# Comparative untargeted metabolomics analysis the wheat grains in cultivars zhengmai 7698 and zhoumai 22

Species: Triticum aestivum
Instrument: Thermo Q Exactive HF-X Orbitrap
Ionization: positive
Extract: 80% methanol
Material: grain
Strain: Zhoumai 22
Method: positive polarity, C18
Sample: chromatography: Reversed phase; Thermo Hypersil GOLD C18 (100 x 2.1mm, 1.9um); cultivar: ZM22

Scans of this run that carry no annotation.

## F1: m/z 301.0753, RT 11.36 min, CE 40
301.0776	100
215.2115	18
245.0791	5
215.2367	5
283.2832	3
187.0942	2
227.0526	2
88.0984	2

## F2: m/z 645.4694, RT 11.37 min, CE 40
645.4672	100
334.3078	20
300.9656	16
333.2019	5
81.0705	2
494.8874	2
494.7885	2
302.0589	2
154.8187	2

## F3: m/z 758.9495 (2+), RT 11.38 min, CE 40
184.0734	100
125.0001	15

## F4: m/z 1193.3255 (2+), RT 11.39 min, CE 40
780.5525	100
215.4772	63
781.5572	40
1539.1211	26
721.4819	17
1538.1260	15
300.9800	15
597.4839	13
1540.1267	12
215.5030	11

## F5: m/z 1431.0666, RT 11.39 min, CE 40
780.5493	100
300.9526	41
146.9818	28
721.4785	20
184.0737	16
781.5505	12
716.0177	7
716.1918	7
301.0018	6
597.4852	6

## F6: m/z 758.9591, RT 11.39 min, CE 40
184.0734	100
86.0970	20
125.0000	17

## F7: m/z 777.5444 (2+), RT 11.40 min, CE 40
777.5477	100
502.3291	10
478.3290	8
184.0735	6
649.4233	5
163.0154	4
719.4617	4
125.0000	4
146.9818	4
473.1981	3

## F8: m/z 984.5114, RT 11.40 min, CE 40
300.9543	100
780.5499	95
709.9462	28
146.9822	28
300.9953	28
151.9503	14
237.1312	14
483.1174	14
82.0522	13
436.8784	12

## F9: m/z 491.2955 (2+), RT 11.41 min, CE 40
491.2953	100
350.1674	35
351.1747	28
319.1946	22
337.2052	16
350.6690	12
98.9758	11
158.9965	10
355.2592	9
81.0706	9

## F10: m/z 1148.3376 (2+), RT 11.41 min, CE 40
502.3283	100
1148.3480	76
1020.7148	46
163.0157	36
478.3304	34
1020.2122	33
1021.2135	27
503.3314	23
184.0740	23
300.9886	19

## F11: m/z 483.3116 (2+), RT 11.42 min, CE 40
155.0191	100
321.2282	99
343.1857	91
342.1782	91
173.0297	57
211.0640	54
143.0192	53
95.0860	52
81.0706	50
69.0706	46

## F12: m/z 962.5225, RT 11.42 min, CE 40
780.5529	100
300.9590	65
146.9817	50
721.4765	41
894.5248	30
86.0972	20
300.9038	15
597.4848	15
337.1287	12
277.9912	12

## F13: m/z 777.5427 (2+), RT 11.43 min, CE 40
777.5466	100
502.3295	26
478.3292	22
649.4227	13
719.4624	13
184.0737	11
125.0000	11
163.0155	11
473.1967	10
146.9818	10

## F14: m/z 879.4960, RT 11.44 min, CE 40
286.9904	100
879.4960	38
268.9798	7
124.9378	6
461.2054	6

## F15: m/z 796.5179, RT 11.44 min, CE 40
86.0970	100
162.9559	88
737.4514	84
796.5226	57
184.0735	50
213.8533	35
71.0737	18
738.4518	11
613.4599	10
300.9644	9

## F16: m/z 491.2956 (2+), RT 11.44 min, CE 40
491.2948	100
350.1671	34
351.1749	27
319.1944	22
337.2051	14
98.9758	10
170.9967	9
350.6689	8
158.9966	8
351.6772	7

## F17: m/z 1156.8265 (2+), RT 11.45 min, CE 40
1156.8246	100
777.5443	24
778.0432	24
502.3283	23
478.3292	16
163.0151	13
300.9550	11
778.5453	10
184.0736	9
180.9570	7

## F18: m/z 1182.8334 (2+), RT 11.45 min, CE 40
780.5505	100
1585.1095	61
1584.1077	53
300.9722	48
781.5555	35
1586.1096	28
721.4764	27
710.2646	20
502.3283	16
597.4800	13

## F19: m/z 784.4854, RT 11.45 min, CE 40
184.0733	100
461.2037	28
86.0969	23
124.9999	18
124.9376	11

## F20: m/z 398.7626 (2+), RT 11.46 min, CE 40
319.1945	100
478.3292	70
337.2050	59
86.0970	38
320.1982	19
479.3328	17
163.0156	15
125.0000	14
56.9656	11
338.2083	10

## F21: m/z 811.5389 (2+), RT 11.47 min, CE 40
184.0735	100
125.0001	18
842.5228	17
215.3876	14
780.5528	12
146.9819	10
781.5504	6
843.5256	6
185.0768	5
721.4793	4

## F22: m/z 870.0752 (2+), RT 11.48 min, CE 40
184.0734	100
870.0624	26
124.9998	26
319.1944	17
321.2094	15
337.2032	14
339.2205	14
217.7853	13
502.3272	9
1076.7513	9

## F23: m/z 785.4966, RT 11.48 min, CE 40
184.0735	100
86.0970	24
125.0000	19
185.0772	11
462.2073	9
461.2040	9
124.9377	7
136.9313	5
154.9418	4
473.1986	4

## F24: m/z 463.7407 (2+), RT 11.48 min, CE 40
463.7407	100
502.3291	78
443.1628	68
86.0970	68
425.1522	64
310.9154	44
575.5038	26
440.7386	25
369.9886	23
163.0157	22

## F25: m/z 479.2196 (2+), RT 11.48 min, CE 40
86.0970	100
456.2170	60
163.0156	45
125.0000	39
87.1002	24
456.7187	22
420.2591	17
71.0737	13
184.0737	13
164.0191	11

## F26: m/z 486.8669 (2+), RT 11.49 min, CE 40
90.9772	100
350.8927	82
288.9222	72
418.8802	53
220.9350	47
473.1978	32
282.9050	28
448.2290	17
455.1873	13
154.9416	10

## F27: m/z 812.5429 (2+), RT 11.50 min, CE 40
184.0732	100
124.9999	13

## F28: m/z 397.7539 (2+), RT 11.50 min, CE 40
319.1943	100
478.3292	71
337.2050	57
86.0969	36
163.0156	15
125.0001	13
56.9656	10
313.2052	8
351.2212	8
71.0737	6

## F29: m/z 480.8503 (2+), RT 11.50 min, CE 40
350.8922	100
282.9049	68
90.9771	66
457.2219	65
86.0969	62
412.8629	44
457.7234	29
125.0000	25
87.1002	22
220.9348	21

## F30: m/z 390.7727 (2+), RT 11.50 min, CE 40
321.2275	100
478.3292	83
86.0969	46
303.2170	38
322.2299	25
339.2378	19
479.3320	18
163.0156	17
125.0000	15
335.2432	11

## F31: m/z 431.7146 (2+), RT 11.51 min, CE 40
408.7119	100
409.2133	44
431.7146	38
319.1945	16
362.2371	14
424.1921	13
154.9420	12
422.7097	12
136.9311	12
337.2049	11

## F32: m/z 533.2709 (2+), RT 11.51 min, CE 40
510.2685	100
510.7701	38
319.1950	18
298.1272	16
297.1197	13
337.2052	11
339.2214	11
379.1529	10
370.1479	9
90.9773	9

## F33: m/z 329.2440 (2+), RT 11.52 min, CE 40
319.1947	100
329.2425	98
337.2052	68
197.1194	55
339.2206	53
149.0124	44
81.0706	40
95.0860	39
321.2096	37
67.0549	37

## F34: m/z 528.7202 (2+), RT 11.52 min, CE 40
232.9284	100
481.9361	72
575.5038	53
158.9280	47
250.9387	44
528.7195	42
86.0970	38
214.9179	36
842.5209	34
84.9603	29

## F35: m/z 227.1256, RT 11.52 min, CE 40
84.9603	100
227.1238	80
90.9771	78
212.9839	35
194.9731	16
158.9642	15
180.9573	11
198.9680	8
102.9704	8
162.9473	5

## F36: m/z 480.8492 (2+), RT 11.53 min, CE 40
457.2221	100
350.8926	94
86.0969	64
90.9771	63
282.9050	62
412.8632	45
457.7246	42
213.9869	32
458.2181	26
232.9282	24

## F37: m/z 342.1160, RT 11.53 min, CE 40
342.1162	100
300.9490	2
57.0706	1
283.2640	1
84.9600	1
300.9906	1
82.9455	1
71.0861	1
328.2236	1
181.0495	1

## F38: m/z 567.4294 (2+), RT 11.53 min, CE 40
319.1947	100
478.3293	94
337.2051	75
86.0970	34
398.7618	29
163.0156	16
479.3330	15
125.0001	12
320.1983	11
399.2634	11

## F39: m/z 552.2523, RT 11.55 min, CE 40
232.9281	100
158.9277	56
524.2568	42
250.9387	41
84.9602	30
214.9175	28
186.9228	20
204.9335	15
176.9384	14
552.2521	9

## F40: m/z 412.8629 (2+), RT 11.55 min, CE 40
282.9052	100
339.2208	50
232.9285	49
86.0970	41
319.1945	39
504.3445	35
321.2096	30
337.2050	30
301.1409	30
506.3607	24

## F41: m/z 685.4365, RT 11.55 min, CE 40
685.4350	100
300.9624	4
76.1559	3
76.1616	2
86.0970	1

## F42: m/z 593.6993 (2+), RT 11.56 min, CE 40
310.3105	100
232.9285	35
309.3265	28
611.8936	23
327.3372	17
214.9178	16
575.5041	15
593.7003	15
158.9281	13
86.0970	13

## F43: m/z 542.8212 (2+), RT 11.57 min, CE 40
232.9284	100
529.3199	58
474.8330	53
214.9177	52
492.8438	43
84.9603	42
250.9388	35
282.9053	27
186.9233	23
511.3092	21

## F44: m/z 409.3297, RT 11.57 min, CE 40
232.9284	100
158.9280	59
250.9389	41
362.8860	40
409.3285	35
84.9603	32
395.3029	32
214.9178	31
186.9230	24
380.8969	22

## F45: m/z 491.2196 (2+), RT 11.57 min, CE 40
468.2170	100
350.1665	73
319.1943	72
351.1747	55
468.7188	43
337.2049	41
232.9282	32
98.9757	22
214.9178	22
81.0704	20

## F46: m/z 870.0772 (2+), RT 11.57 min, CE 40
184.0735	100
870.0651	38
216.1943	35
125.0002	27
319.1942	22
871.5861	19
339.2205	16
337.2047	14
321.2112	13
502.3283	11

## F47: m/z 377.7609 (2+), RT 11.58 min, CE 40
377.7606	100
232.9285	13
395.3030	12
233.9319	10
56.9656	9
98.9758	9
283.1945	8
158.9279	8
84.9603	6
158.9965	6

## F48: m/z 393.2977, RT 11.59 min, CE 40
393.2974	100
377.7607	24
232.9284	22
158.9279	12
250.9389	11
84.9603	10
378.2630	6
214.9178	5
204.9335	4
186.9230	4

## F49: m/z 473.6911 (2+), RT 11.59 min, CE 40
473.6906	100
585.1445	60
362.2367	55
232.9283	54
84.9603	26
214.9178	25
362.8858	21
250.9389	21
158.9279	20
350.2371	19

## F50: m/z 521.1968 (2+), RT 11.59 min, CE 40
507.1989	100
507.7005	40
498.1936	32
319.1945	19
498.6950	13
337.2052	12
508.2042	11
232.9282	11
274.0518	10
84.9604	9

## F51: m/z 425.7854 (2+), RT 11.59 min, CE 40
319.1945	100
532.3764	73
398.2927	72
337.2050	70
86.0970	50
380.2818	24
83.0861	19
163.0157	19
367.2522	19
124.9999	18

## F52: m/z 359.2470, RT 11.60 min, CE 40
313.2049	100
331.2151	32
295.1948	21
56.9656	15
314.2092	11
327.2210	8
345.2333	6
215.1340	5

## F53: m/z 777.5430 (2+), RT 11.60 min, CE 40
777.5441	100
502.3286	72
478.3288	68
473.1974	51
163.0155	35
125.0000	35
649.4226	33
319.1943	32
649.9232	29
136.9310	29

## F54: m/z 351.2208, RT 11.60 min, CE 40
319.1945	100
337.2050	67
56.9647	13
320.1982	8
351.2208	7
206.9294	7
90.9760	6
338.2070	6
188.9187	6
160.9236	5

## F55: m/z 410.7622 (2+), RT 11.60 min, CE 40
319.1946	100
502.3295	75
337.2051	74
86.0970	46
320.1979	20
125.0000	18
387.1912	18
503.3338	18
232.9285	17
163.0156	17

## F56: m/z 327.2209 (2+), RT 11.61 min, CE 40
313.2051	100
331.2157	33
317.1790	24
327.2242	23
295.1948	23
319.1947	13
56.9672	10
196.1117	10
337.2052	8
314.2092	8

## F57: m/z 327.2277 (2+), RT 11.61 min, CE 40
313.2048	100
331.2154	30
317.1789	25
295.1944	23
327.2233	22
56.9655	21
319.1943	14
314.2086	11
196.1116	10
81.0705	9

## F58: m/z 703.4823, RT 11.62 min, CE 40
319.1944	100
337.2049	81
339.2205	49
321.2095	32
56.9655	26
375.2201	20
657.4805	16
393.2332	10
351.2202	10
232.9284	9

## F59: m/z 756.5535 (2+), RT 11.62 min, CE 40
184.0733	100
756.5502	27
124.9999	14

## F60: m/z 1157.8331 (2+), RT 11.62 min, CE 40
1157.8339	100
778.5486	28
478.3292	23
779.0508	21
502.3305	19
213.8352	19
163.0155	18
778.0477	17
184.0734	13
180.9577	11

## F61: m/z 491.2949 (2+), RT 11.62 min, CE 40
468.2169	100
468.7189	44
491.2943	38
319.1944	32
232.9283	28
337.2049	18
309.0888	15
214.9176	15
350.1665	12
300.0836	12

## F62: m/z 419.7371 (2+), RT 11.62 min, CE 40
396.7342	100
397.2359	41
419.7356	20
98.9754	19
163.0155	15
215.1977	14
110.9758	13
405.7403	12
226.6040	11
124.9999	11

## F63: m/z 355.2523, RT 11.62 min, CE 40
341.2368	100
323.2270	28
56.9656	22
323.1873	15
91.0580	15
73.0475	14
285.0097	10
342.2405	8
341.1992	8
84.9603	6

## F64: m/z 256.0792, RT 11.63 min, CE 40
256.0793	100
84.9603	61
242.9944	37
224.9837	13
217.2473	7
134.9519	5
102.9708	5
88.0763	4
70.9812	4
210.9225	4

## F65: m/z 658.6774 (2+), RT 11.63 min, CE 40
232.9281	100
214.9176	57
250.9387	34
158.9279	33
741.8524	31
474.8336	30
575.5021	29
300.9708	29
362.8874	28
492.8446	24

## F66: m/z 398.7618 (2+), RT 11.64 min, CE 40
319.1944	100
478.3291	71
337.2049	52
86.0970	42
320.1980	18
163.0156	16
479.3325	15
124.9999	13
56.9655	11
313.2050	9

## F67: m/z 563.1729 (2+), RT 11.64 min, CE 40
563.1731	100
213.6019	63
232.9282	51
319.1944	39
214.9178	31
84.9603	28
337.2043	27
158.9281	20
540.1677	20
250.9389	19

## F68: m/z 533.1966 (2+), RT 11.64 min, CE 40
510.1935	100
510.6952	38
319.1946	36
519.1982	23
337.2048	22
510.2695	15
473.1261	13
274.0524	12
84.9602	11
232.9283	10

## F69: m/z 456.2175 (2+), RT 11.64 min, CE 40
456.2172	100
443.1628	32
425.1520	27
309.0893	26
313.2052	22
319.1944	22
300.0846	19
154.9417	16
136.9311	16
427.1864	13

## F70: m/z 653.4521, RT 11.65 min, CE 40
317.1776	100
300.9669	80
319.1945	80
232.9282	34
337.2052	31
56.9653	25
158.9277	24
67.0549	24
509.5257	21
237.0883	18

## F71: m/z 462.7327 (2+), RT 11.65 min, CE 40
502.3293	100
443.1630	82
86.0970	78
425.1523	76
310.9154	56
440.7379	52
369.9888	37
575.5035	35
309.6234	27
462.7338	26

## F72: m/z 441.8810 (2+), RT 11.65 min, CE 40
232.9284	100
214.9177	47
158.9279	39
250.9388	38
362.8866	29
84.9603	25
186.9228	22
380.8969	17
474.8326	15
204.9336	15

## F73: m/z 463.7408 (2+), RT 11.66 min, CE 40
463.7408	100
443.1632	73
502.3294	70
425.1521	68
86.0970	66
310.9153	52
440.7381	33
369.9886	28
292.9049	27
575.5034	26

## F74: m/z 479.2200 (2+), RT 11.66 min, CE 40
456.2171	100
456.7190	44
86.0970	35
163.0156	16
125.0001	14
309.0894	13
319.1951	11
300.0843	10
87.1003	8
154.9418	8

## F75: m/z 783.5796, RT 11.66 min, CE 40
184.0734	100
86.0969	25
125.0000	19
146.9817	6
214.8596	5

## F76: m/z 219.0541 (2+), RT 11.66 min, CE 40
158.9279	100
84.9602	92
176.9385	69
130.9330	66
190.9541	51
204.9335	37
162.9207	33
191.0592	20
208.9643	19
222.9437	18

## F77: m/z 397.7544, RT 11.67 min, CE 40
319.1940	100
337.2047	50
86.0969	40
56.9655	17
163.0155	15
125.0000	14
313.2050	8
71.0736	8
351.2207	8
184.0735	6

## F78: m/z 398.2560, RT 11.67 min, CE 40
319.1945	100
337.2050	59
86.0970	44
56.9656	18
163.0155	16
125.0001	15
320.1979	12
313.2054	10
71.0737	9
338.2071	6

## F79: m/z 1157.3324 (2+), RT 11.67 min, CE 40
1157.3304	100
778.0443	21
502.3291	19
778.5493	18
213.7844	17
478.3307	17
163.0154	17
213.7584	15
184.0740	12
777.5412	12

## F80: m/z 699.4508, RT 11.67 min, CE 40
317.1790	100
319.1944	56
337.2050	40
335.1894	19
56.9656	15
300.9694	12
373.2042	8
318.1827	8
84.9600	6
232.9280	6

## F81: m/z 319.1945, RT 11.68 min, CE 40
319.1945	100
56.9656	19
206.9293	8
110.9757	8
71.9526	5
160.9235	5
84.9603	5
224.9394	5
128.9862	4
188.9189	3

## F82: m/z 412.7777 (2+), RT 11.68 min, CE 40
282.9053	100
339.2209	84
86.0970	79
232.9285	78
319.1947	76
236.9213	69
321.2104	68
504.3435	66
366.8795	55
337.2049	53

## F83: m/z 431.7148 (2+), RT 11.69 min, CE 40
408.7119	100
409.2137	44
431.7147	42
409.7184	21
319.1945	20
362.2369	15
424.1924	14
154.9418	14
473.1981	13
136.9312	12

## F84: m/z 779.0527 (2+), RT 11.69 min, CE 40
473.1976	100
136.9311	64
184.0736	57
154.9417	46
455.1869	40
779.0510	38
210.9680	37
478.3292	32
319.1944	30
213.4127	25

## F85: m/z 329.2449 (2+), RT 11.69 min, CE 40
329.2428	100
319.1946	97
337.2053	75
213.5697	65
197.1197	64
84.9603	53
339.2205	51
232.9286	49
149.0123	48
81.0705	47

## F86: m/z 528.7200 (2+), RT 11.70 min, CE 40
232.9282	100
481.9357	73
214.9176	50
575.5031	47
158.9277	45
250.9386	38
86.0969	36
528.7197	35
186.9228	30
84.9602	29

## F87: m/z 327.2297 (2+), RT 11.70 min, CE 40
313.2050	100
317.1789	47
327.2251	39
331.2156	29
319.1944	25
295.1946	22
56.9662	22
196.1116	19
337.2053	16
81.0705	15

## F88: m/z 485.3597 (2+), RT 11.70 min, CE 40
485.3602	100
471.1932	18
453.1835	14
232.9282	7
158.9280	6
84.9603	4
214.9176	4
341.2380	4
250.9383	3
300.9413	3

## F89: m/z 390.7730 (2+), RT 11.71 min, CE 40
478.3288	100
321.2276	97
232.9288	61
246.9442	56
86.0971	52
303.2173	45
322.2290	41
158.9279	37
84.9602	35
317.1789	25

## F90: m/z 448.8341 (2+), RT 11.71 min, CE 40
206.9290	100
188.9185	95
336.8866	77
160.9235	49
224.9396	47
354.8976	46
425.2160	26
232.9283	21
318.8766	18
425.7172	16

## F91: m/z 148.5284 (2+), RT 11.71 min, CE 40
84.9602	100
218.4285	12
218.4052	7
102.9706	5
218.4623	5

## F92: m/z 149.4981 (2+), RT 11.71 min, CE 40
84.9603	100
213.5361	27
213.5624	20
62.4447	6
102.9706	4

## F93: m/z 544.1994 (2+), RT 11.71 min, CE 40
507.1989	100
232.9282	49
507.7004	39
498.1939	35
214.9178	29
84.9603	29
213.5486	22
319.1957	22
158.9276	22
250.9395	20

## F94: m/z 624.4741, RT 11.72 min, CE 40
624.4794	100
232.9291	20
300.9744	17
158.9287	13
214.9191	13
337.2053	8
84.9604	7
56.9656	6
375.4082	5
86.0968	5

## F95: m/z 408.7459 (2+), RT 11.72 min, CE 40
232.9281	100
214.9176	62
362.8857	52
158.9278	39
250.9387	32
186.9228	31
380.8965	28
84.9602	22
317.1787	16
344.8752	15

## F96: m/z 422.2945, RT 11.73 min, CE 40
422.2939	100
394.2993	95
84.9603	46
376.2886	31
392.2833	14
395.3023	13
374.2730	13
232.9280	10
56.9655	9
158.9282	7

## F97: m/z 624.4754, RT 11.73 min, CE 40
624.4804	100
232.9284	29
300.9459	22
158.9285	17
300.9884	12
214.9187	11
84.9604	10
250.9385	10
319.1950	10
186.9233	9

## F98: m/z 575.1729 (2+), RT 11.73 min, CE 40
95.0861	100
81.0705	99
575.1754	89
232.9284	77
319.1945	66
109.1016	51
214.9177	48
337.2052	45
214.3483	37
84.9603	30

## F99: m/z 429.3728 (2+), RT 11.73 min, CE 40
429.3735	100
232.9285	57
213.7757	53
158.9278	29
250.9386	25
359.0283	25
411.3626	24
84.9603	22
282.9061	19
413.7888	18

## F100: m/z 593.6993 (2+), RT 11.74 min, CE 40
232.9284	100
611.8943	66
593.6986	42
250.9389	41
575.5036	40
214.9178	39
158.9278	35
86.0970	30
310.3108	26
186.9227	23

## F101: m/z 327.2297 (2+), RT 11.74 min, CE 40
313.2048	100
317.1788	49
331.2155	30
319.1944	26
295.1945	24
196.1117	21
56.9667	18
337.2049	17
81.0718	15
197.1193	14

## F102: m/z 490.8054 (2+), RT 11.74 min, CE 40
468.2169	100
232.9283	31
468.7188	24
319.1943	24
214.9176	17
362.8860	16
309.0891	15
337.2046	14
158.9278	12
400.9470	11

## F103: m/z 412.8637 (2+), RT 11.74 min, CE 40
339.2205	100
86.0969	94
319.1946	89
232.9283	80
282.9052	78
236.9214	75
504.3438	74
321.2100	69
337.2045	59
366.8788	56

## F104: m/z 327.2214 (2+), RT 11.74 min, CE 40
313.2051	100
317.1790	47
327.2252	37
331.2156	28
319.1947	27
295.1948	24
56.9656	23
196.1117	19
81.0705	17
149.0123	16

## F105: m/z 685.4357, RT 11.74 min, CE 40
685.4344	100
215.9098	13
232.9277	9
214.9182	7
158.9274	4
300.9499	3
215.8839	3
300.9867	3
362.8874	3
250.9382	3

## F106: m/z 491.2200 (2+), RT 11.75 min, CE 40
468.2172	100
468.7191	45
232.9284	28
319.1946	23
214.9177	19
309.0893	15
362.8862	15
337.2048	14
158.9279	13
300.0835	11

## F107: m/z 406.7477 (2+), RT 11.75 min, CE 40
478.3292	100
375.2572	87
335.1664	72
86.0970	63
213.5632	25
125.0000	22
163.0154	21
393.2661	20
479.3331	19
321.2292	19

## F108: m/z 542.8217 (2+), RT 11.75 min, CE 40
232.9284	100
214.9177	48
474.8331	35
214.1637	34
250.9388	34
158.9278	31
492.8452	29
84.9603	27
186.9231	22
282.9053	18

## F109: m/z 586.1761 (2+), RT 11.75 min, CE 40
563.1715	100
232.9283	79
306.2794	61
214.9177	46
238.8936	40
563.6752	40
213.3579	39
256.9044	35
84.9603	34
319.1946	32

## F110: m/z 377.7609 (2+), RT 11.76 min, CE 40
377.7606	100
232.9286	11
98.9758	8
56.9656	8
158.9280	8
283.1946	8
233.9318	8
214.9181	5
158.9964	5
84.9603	5

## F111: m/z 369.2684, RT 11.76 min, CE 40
355.2518	100
337.2425	30
56.9656	24
84.9603	20
337.1841	15
232.9285	14
355.1952	13
356.2560	12
158.9279	8
317.1790	8

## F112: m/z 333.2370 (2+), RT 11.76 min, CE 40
333.2378	100
241.1110	37
232.9284	25
57.0707	22
353.2003	19
84.9603	19
158.9274	17
214.1221	15
56.9656	14
295.1102	14

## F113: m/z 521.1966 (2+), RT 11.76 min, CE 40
507.1979	100
507.6998	42
498.1926	33
319.1939	18
498.6948	13
337.2043	12
274.0517	8
232.9281	8
84.9601	8
313.2046	8

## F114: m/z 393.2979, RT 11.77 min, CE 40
232.9284	100
393.2975	62
158.9279	55
377.7609	45
250.9389	44
84.9603	38
214.9179	28
186.9229	20
204.9337	18
176.9386	16

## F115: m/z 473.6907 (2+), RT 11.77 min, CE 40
473.6894	100
585.1451	65
362.2368	58
232.9284	47
214.9178	25
84.9603	24
158.9278	22
350.2364	21
362.8860	20
186.9230	18

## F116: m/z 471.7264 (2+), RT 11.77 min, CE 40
449.2102	100
86.0970	63
502.3293	58
575.5034	51
385.9605	48
326.8880	42
319.1947	40
441.1246	32
448.7267	31
270.8975	30

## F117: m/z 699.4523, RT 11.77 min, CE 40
317.1786	100
319.1944	43
337.2053	33
335.1894	14
56.9656	11
110.9755	7
373.2051	6
300.9800	5
318.1812	5
351.2219	5

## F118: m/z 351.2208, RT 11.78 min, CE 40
319.1943	100
337.2048	68
206.9291	18
56.9655	14
160.9235	13
188.9185	11
224.9395	10
320.1977	10
336.8866	10
351.2207	9
